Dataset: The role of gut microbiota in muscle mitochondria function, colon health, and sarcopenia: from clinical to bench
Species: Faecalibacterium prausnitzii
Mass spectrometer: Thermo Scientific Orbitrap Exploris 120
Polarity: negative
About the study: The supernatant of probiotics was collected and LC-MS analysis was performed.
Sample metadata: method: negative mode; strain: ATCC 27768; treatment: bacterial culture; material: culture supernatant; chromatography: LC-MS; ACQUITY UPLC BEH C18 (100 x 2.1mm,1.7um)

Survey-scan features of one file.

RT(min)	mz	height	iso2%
0.55	302.1	1.3e6	-
0.55	193.1	1.2e6	-
0.55	222.1	9.3e5	-
0.55	292.1	9.3e5	-
0.55	290.2	8.1e5	-
0.55	368.1	7.8e5	-
0.55	105.0	4.3e5	-
0.55	215.2	3.7e5	-
0.55	251.1	2.6e5	-
0.55	433.1	1.2e5	-
0.56	168.1	2.1e6	-
0.56	139.1	1.6e6	-
0.56	263.1	1.5e6	-
0.56	209.1	1.1e6	-
0.56	95.0	9.3e5	-
0.56	253.1	7.5e5	-
0.56	314.1	7.4e5	-
0.56	289.0	7.3e5	-
0.56	140.1	7.2e5	-
0.56	381.1	3.1e5	-
0.56	291.1	3.0e5	-
0.56	86.0	2.8e5	-
0.56	149.0	1.6e5	-
0.56	332.1	1.4e5	-
0.57	163.0	2.1e6	-
0.57	141.0	1.5e6	-
0.57	176.0	1.1e6	-
0.57	255.2	6.3e5	-
0.57	256.2	5.5e5	-
0.57	241.1	3.3e5	-
0.57	280.2	3.2e5	-
0.57	298.1	1.7e5	-
0.58	299.2	1.5e6	-
0.58	311.2	8.6e5	-
0.58	109.0	7.7e5	-
0.58	315.1	6.7e5	-
0.58	407.1	3.8e5	-
0.58	110.0	3.1e5	-
0.58	356.1	2.7e5	-
0.58	458.2	2.4e5	-
0.58	106.0	2.1e5	-
0.58	385.3	1.6e5	-
0.59	311.1	9.7e5	-
0.59	98.0	4.9e5	-
0.61	174.1	1.8e6	-
0.61	162.0	1.7e6	-
0.61	229.1	1.3e6	-
0.61	99.0	9.7e5	-
0.61	237.1	7.0e5	-
0.61	270.1	4.6e5	-
0.62	392.2	1.4e6	-
0.62	278.1	1.3e6	-
0.63	358.2	2.0e6	-
0.63	257.1	1.7e6	-
0.63	193.0	1.2e6	-
0.63	171.0	1.2e6	-
0.63	343.2	1.1e6	-
0.63	331.1	7.4e5	-
0.63	337.1	6.8e5	-
0.63	350.2	6.4e5	-
0.64	305.2	2.7e6	-
0.64	244.1	2.3e6	-
0.64	267.1	1.1e6	-
0.64	255.1	7.4e5	-
0.64	360.1	7.2e5	-
0.64	354.1	7.1e5	-
0.64	160.1	7.0e5	-
0.64	327.2	3.4e5	-
0.64	339.2	3.1e5	-
0.64	248.6	2.9e5	-
0.64	352.1	2.5e5	-
0.64	371.2	1.7e5	-
0.64	368.2	1.4e5	-
0.65	303.1	2.2e6	-
0.65	194.0	2.0e6	-
0.65	145.1	1.2e6	-
0.65	197.1	1.1e6	-
0.65	130.1	8.3e5	-
0.65	294.1	6.1e5	-
0.65	107.1	5.1e5	-
0.65	265.1	4.2e5	-
0.65	438.2	3.9e5	-
0.65	372.2	3.6e5	-
0.65	96.0	2.8e5	-
0.65	310.1	2.4e5	-
0.66	406.2	1.6e6	-
0.66	308.1	1.1e6	-
0.66	208.1	8.6e5	-
0.66	388.2	7.1e5	-
0.66	254.1	6.0e5	-
0.66	440.2	5.4e5	-
0.66	266.2	4.1e5	-
0.66	288.1	4.0e5	-
0.66	291.1	2.5e5	-
0.66	315.2	2.2e5	-
0.66	374.2	1.8e5	-
0.67	113.0	1.5e6	-
0.68	97.0	2.5e6	-
0.68	133.1	2.3e6	-
0.68	85.0	2.1e6	-
